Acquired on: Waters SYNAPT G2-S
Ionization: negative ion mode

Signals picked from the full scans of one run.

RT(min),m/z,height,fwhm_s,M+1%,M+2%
16.83,429.135,6.3e2,107,-,-
16.83,227.132,6.0e2,41,-,-
16.83,948.782,5.6e2,32,-,-
16.83,193.166,3.8e2,232,-,-
16.83,544.282,3.7e2,189,-,-
16.83,497.309,3.4e2,102,-,-
16.83,445.128,3.3e2,64,-,-
16.83,249.118,3.0e2,151,-,-
16.88,309.168,4.1e3,358,23,-
16.88,294.947,3.6e3,197,21,-
16.88,154.983,1.9e3,210,-,-
16.88,274.981,7.6e2,191,-,-
16.88,195.072,5.6e2,242,-,-
16.88,977.811,5.4e2,29,-,-
16.88,250.963,4.5e2,203,-,-
16.88,101.945,4.5e2,315,-,-
16.88,297.167,4.3e2,253,-,-
16.88,299.199,3.5e2,84,-,-
16.88,103.988,3.4e2,70,-,-
16.88,197.998,3.3e2,300,-,-
16.88,336.221,3.1e2,70,-,-
16.88,265.951,3.0e2,63,-,-
16.88,367.348,2.9e2,95,-,-
16.96,211.103,6.9e2,212,-,-
16.96,187.104,5.9e2,318,-,-
16.96,181.001,4.8e2,20,-,-
16.96,337.232,4.4e2,256,-,-
16.96,395.232,4.3e2,376,-,-
16.96,239.069,4.2e2,200,-,-
16.96,295.152,4.2e2,216,-,-
16.96,873.632,4.0e2,99,70,-
16.96,249.188,3.6e2,227,-,-
16.96,367.203,3.4e2,90,-,-
16.96,313.198,3.1e2,26,-,-
16.96,321.238,2.9e2,23,-,-
17.01,237.113,5.4e2,221,-,-
17.01,315.177,4.7e2,227,-,-
17.01,990.819,4.4e2,24,62,-
17.01,201.119,3.4e2,270,-,-
17.01,229.148,3.1e2,210,-,-
17.01,263.131,3.0e2,156,-,-
17.06,932.783,8.8e2,9,-,-
17.06,219.180,5.7e2,232,-,-
17.06,473.285,4.8e2,168,-,-
17.06,277.180,4.2e2,276,-,-
17.06,365.188,3.4e2,53,-,-
17.11,978.820,8.9e2,12,-,-
17.11,976.806,6.5e2,29,-,-
17.11,988.707,5.9e2,113,-,-
17.11,477.134,3.8e2,113,-,-
17.11,613.356,3.3e2,300,-,-
17.11,979.591,3.1e2,44,-,-
17.16,1004.833,5.6e2,18,96,-
17.16,994.810,4.4e2,46,-,-
17.16,243.199,3.8e2,261,-,-
17.16,405.253,3.6e2,203,-,-
17.16,517.165,3.2e2,210,-,-
17.16,1086.896,3.0e2,26,-,-
17.16,363.211,3.0e2,137,-,-
17.21,920.636,1.3e3,107,55,25
17.21,946.797,5.1e2,18,-,-
17.21,397.213,5.0e2,393,-,-
17.21,950.592,4.2e2,29,-,-
17.21,992.833,3.7e2,29,-,-
17.26,267.146,5.1e2,29,-,-
17.26,162.028,4.6e2,131,-,-
17.26,253.146,3.7e2,359,-,-
17.26,425.347,3.2e2,189,-,-
17.31,297.241,8.9e2,372,28,-
17.31,960.813,7.7e2,20,-,-
17.31,961.818,7.6e2,9,-,-
17.31,269.212,6.4e2,222,-,-
17.31,395.303,3.7e2,302,-,-
17.31,411.307,3.2e2,152,-,-
17.36,987.705,8.7e2,116,-,-
17.36,225.154,3.3e2,271,-,-
17.44,335.217,6.9e2,229,-,-
17.44,369.291,4.8e2,183,-,-
17.44,193.095,4.2e2,268,-,-
17.44,297.017,4.1e2,388,-,-
17.44,195.145,4.0e2,364,-,-
17.44,610.523,3.1e2,38,-,-
17.49,165.029,3.0e2,58,-,-
17.49,243.182,3.0e2,119,-,-
17.54,988.843,5.9e2,17,-,-
17.54,989.708,3.6e2,139,-,-
17.54,1061.736,3.0e2,81,-,-
17.59,1034.874,5.4e2,20,80,-
17.59,1032.863,4.6e2,20,-,-
17.59,295.180,4.0e2,99,-,-
17.59,353.133,3.6e2,148,-,-
17.59,223.138,3.1e2,125,-,-
17.64,715.421,1.1e3,417,37,-
17.64,401.109,4.6e2,206,-,-
17.64,1002.858,3.2e2,21,-,-
17.64,709.511,3.1e2,145,-,-
17.64,1060.885,3.1e2,23,-,-
17.69,115.931,4.7e3,376,-,-
17.69,477.133,5.5e2,61,-,-
17.69,151.049,4.2e2,312,-,-
17.69,367.348,3.9e2,125,-,-
17.69,329.927,3.0e2,151,-,-
17.69,382.166,2.9e2,194,-,-
17.74,763.522,5.2e2,58,-,-
17.74,84.950,4.2e2,257,-,-
17.74,506.122,3.7e2,186,-,-
17.74,142.990,3.6e2,361,-,-
17.79,291.158,6.5e2,200,-,-
17.79,1062.903,5.7e2,26,-,-
17.79,325.160,5.2e2,113,-,-
17.79,1016.869,4.1e2,18,-,-
17.79,327.184,3.1e2,26,-,-
17.84,1059.735,4.8e2,139,100,-
17.84,156.990,4.6e2,232,-,-
17.84,941.566,4.2e2,49,-,-
17.84,487.279,4.0e2,154,-,-
17.84,474.264,3.6e2,119,-,-
17.84,1088.919,3.4e2,23,-,-
17.84,1078.891,2.9e2,26,-,-
17.92,1101.777,7.8e2,122,-,-
17.92,333.129,5.6e2,286,-,-
17.92,1076.913,4.7e2,17,79,-
17.92,292.946,4.5e2,90,-,-
17.92,230.990,4.4e2,136,-,-
17.92,1074.899,3.8e2,20,-,-
17.92,503.123,3.3e2,184,-,-
17.97,139.017,2.9e3,370,-,-
17.97,179.079,6.1e2,162,-,-
17.97,353.133,3.6e2,148,-,-
17.97,292.952,3.5e2,46,-,-
17.97,505.121,3.3e2,181,-,-
18.02,249.152,6.2e2,367,-,-
18.02,250.147,4.4e2,242,-,-
18.02,839.416,4.4e2,142,-,-
18.02,1090.928,4.1e2,21,-,-
18.02,313.161,3.9e2,142,-,-
18.02,473.286,3.9e2,93,-,-
18.02,206.999,3.5e2,194,-,-
18.02,215.170,3.5e2,108,-,-
18.02,287.221,3.1e2,148,-,-
18.07,93.046,5.0e2,271,-,-
18.07,136.902,4.9e2,239,-,-
18.07,186.121,3.6e2,358,-,-
18.07,365.143,3.1e2,72,-,-
18.07,329.228,3.0e2,43,-,-
18.12,1102.780,8.2e2,96,75,32
18.12,180.122,5.7e2,58,-,-
18.12,202.036,5.2e2,286,-,-
18.12,340.933,4.6e2,122,-,-
18.12,431.174,3.8e2,79,-,-
18.12,208.992,3.6e2,142,-,-
18.12,273.961,3.5e2,171,-,-
18.12,293.210,3.0e2,245,-,-
18.17,307.153,7.7e2,376,-,-
18.17,295.178,4.8e2,212,-,-
18.17,194.089,4.4e2,387,-,-
18.17,311.219,4.4e2,366,-,-
18.17,503.294,3.2e2,137,-,-
18.17,768.650,3.0e2,49,-,-
18.22,379.257,1.1e3,303,-,-
18.22,309.203,3.4e2,178,-,-
18.22,571.315,3.2e2,105,-,-
18.27,116.939,1.5e3,321,-,-
18.27,180.998,6.0e2,222,-,-
18.27,285.242,3.4e2,257,-,-
18.33,242.179,1.6e3,358,-,-
18.33,509.121,5.9e2,210,-,-
18.33,274.961,3.2e2,151,-,-
18.33,249.035,2.9e2,162,-,-
18.40,764.521,3.1e2,69,-,-
18.45,313.164,3.3e2,58,-,-
18.50,335.182,3.4e2,309,-,-
18.50,387.273,3.1e2,64,-,-
18.56,230.903,4.0e2,113,-,-
18.56,950.600,3.8e2,20,-,-
18.56,421.210,3.4e2,254,-,-
18.61,311.180,5.8e2,23,-,-
18.61,200.865,4.9e2,102,-,-
18.61,315.178,4.2e2,58,-,-
18.61,270.962,3.4e2,145,-,-
18.61,382.166,3.3e2,69,-,-
18.61,667.470,3.0e2,131,-,-
18.66,507.121,4.2e2,171,-,-
18.66,666.013,4.0e2,367,-,-
18.66,508.121,3.7e2,194,-,-
18.66,237.081,3.7e2,216,-,-
18.66,477.136,3.2e2,50,-,-
18.71,264.161,1.1e3,370,-,-
18.71,219.107,4.6e2,283,-,-
18.71,343.205,4.4e2,373,-,-
18.71,341.194,3.9e2,41,-,-
18.71,681.483,3.4e2,157,-,-
18.71,511.121,3.0e2,174,-,-
18.71,290.061,2.9e2,35,-,-
18.76,377.262,4.8e2,361,-,-
18.76,415.054,4.4e2,116,-,-
18.76,276.961,4.1e2,130,-,-
18.76,197.161,4.1e2,335,-,-
18.76,209.087,3.6e2,124,-,-
18.76,295.182,3.1e2,43,-,-
18.81,134.905,1.1e3,251,-,-
18.81,353.193,7.7e2,439,-,-
18.81,441.283,5.1e2,283,-,-
18.81,1063.552,3.0e2,49,-,-
18.81,425.240,3.0e2,227,-,-
18.89,118.935,5.6e2,84,-,-
18.89,128.939,4.6e2,364,-,-
18.89,295.174,3.6e2,38,-,-
18.89,178.866,3.2e2,70,-,-
18.89,266.006,3.0e2,78,-,-
18.94,229.093,5.6e2,209,-,-
18.94,381.221,5.2e2,373,-,-
18.94,371.233,4.3e2,364,-,-
18.94,157.910,3.6e2,96,-,-
19.04,465.283,1.6e3,64,37,-
19.04,212.916,5.2e2,96,-,-
19.09,146.908,4.2e2,84,-,-
19.09,298.884,3.6e2,177,-,-
19.09,298.153,3.4e2,95,-,-
19.09,180.866,3.3e2,111,-,-
19.09,192.897,3.2e2,38,-,-
19.14,267.155,3.6e2,73,-,-
19.19,207.145,1.0e3,326,-,-
19.19,240.932,6.5e2,159,-,-
19.19,364.868,3.2e2,105,-,-
19.19,291.077,3.2e2,63,-,-
19.19,322.208,3.1e2,43,-,-
19.24,162.902,1.9e3,142,-,-
19.24,160.901,1.3e3,180,-,-
19.24,159.903,1.2e3,174,-,-
19.24,156.904,1.2e3,116,-,-
19.24,206.948,1.1e3,90,-,-
19.24,158.901,9.0e2,113,-,-
19.24,200.946,8.6e2,87,-,-
19.24,164.903,8.4e2,119,-,-
19.24,296.887,5.6e2,200,-,-
19.24,134.057,4.7e2,84,-,-
19.24,228.907,4.5e2,242,-,-
19.24,121.040,4.5e2,303,-,-
19.24,187.896,4.5e2,84,-,-
19.24,146.994,3.1e2,142,-,-
19.29,204.946,2.7e3,90,-,-
19.29,202.945,1.9e3,75,-,-
19.29,238.934,1.8e3,187,-,-
19.29,201.946,1.7e3,61,-,-
19.29,198.947,1.5e3,75,-,-
19.29,161.902,9.8e2,110,-,-
19.29,203.946,9.8e2,90,-,-
19.29,102.968,9.6e2,200,-,-
19.29,170.952,6.1e2,238,-,-
19.29,442.875,5.9e2,93,-,-
19.29,578.834,5.6e2,32,-,-
19.29,249.979,4.2e2,379,-,-
19.29,646.812,3.2e2,84,-,-
19.29,662.784,2.9e2,32,-,-
19.29,594.806,2.9e2,46,-,-
19.37,248.962,9.0e3,23,6,-
19.37,316.943,5.3e3,17,5,-
19.37,384.923,3.1e3,17,-,-
19.37,452.903,2.0e3,17,-,-
19.37,520.881,1.3e3,20,-,-
19.37,306.915,1.3e3,177,-,-
19.37,231.935,1.0e3,212,18,-
19.37,374.896,8.6e2,116,-,-
19.37,588.860,7.9e2,20,-,-
19.37,604.832,5.6e2,14,-,-
19.37,264.934,5.6e2,23,-,-
19.37,536.854,5.6e2,26,-,-
19.37,292.984,5.5e2,32,-,-
19.37,129.986,5.4e2,38,-,-
19.37,510.855,5.2e2,142,-,-
19.37,308.912,5.0e2,187,-,-
19.37,367.896,4.1e2,64,-,-
19.37,656.838,3.8e2,20,-,-
19.37,265.951,3.4e2,43,-,-
19.37,327.257,3.3e2,119,-,-
19.37,672.810,3.2e2,14,-,-
19.37,299.916,3.1e2,136,-,-
19.37,526.827,3.0e2,72,-,-
19.37,512.850,2.9e2,20,-,-
19.42,112.997,7.9e3,254,4,12
19.42,180.980,3.6e3,23,-,-
19.42,157.021,9.2e2,29,-,-
19.42,226.970,9.0e2,17,-,-
19.42,235.929,7.7e2,26,-,-
19.42,378.907,7.5e2,20,-,-
19.42,332.915,6.9e2,17,-,-
19.42,468.876,6.6e2,17,-,-
19.42,360.964,5.1e2,26,-,-
19.42,400.897,4.9e2,20,-,-
19.42,446.886,4.5e2,14,-,-
19.42,362.929,3.9e2,17,-,-
19.47,242.946,2.0e3,20,-,-
19.47,310.926,7.9e2,26,-,-
19.47,173.039,6.0e2,15,-,-
19.47,186.937,5.4e2,15,-,-
19.47,130.994,5.4e2,18,-,-
19.47,254.919,5.0e2,15,-,-
19.47,160.985,4.1e2,29,-,-
19.47,232.918,2.9e2,14,-,-
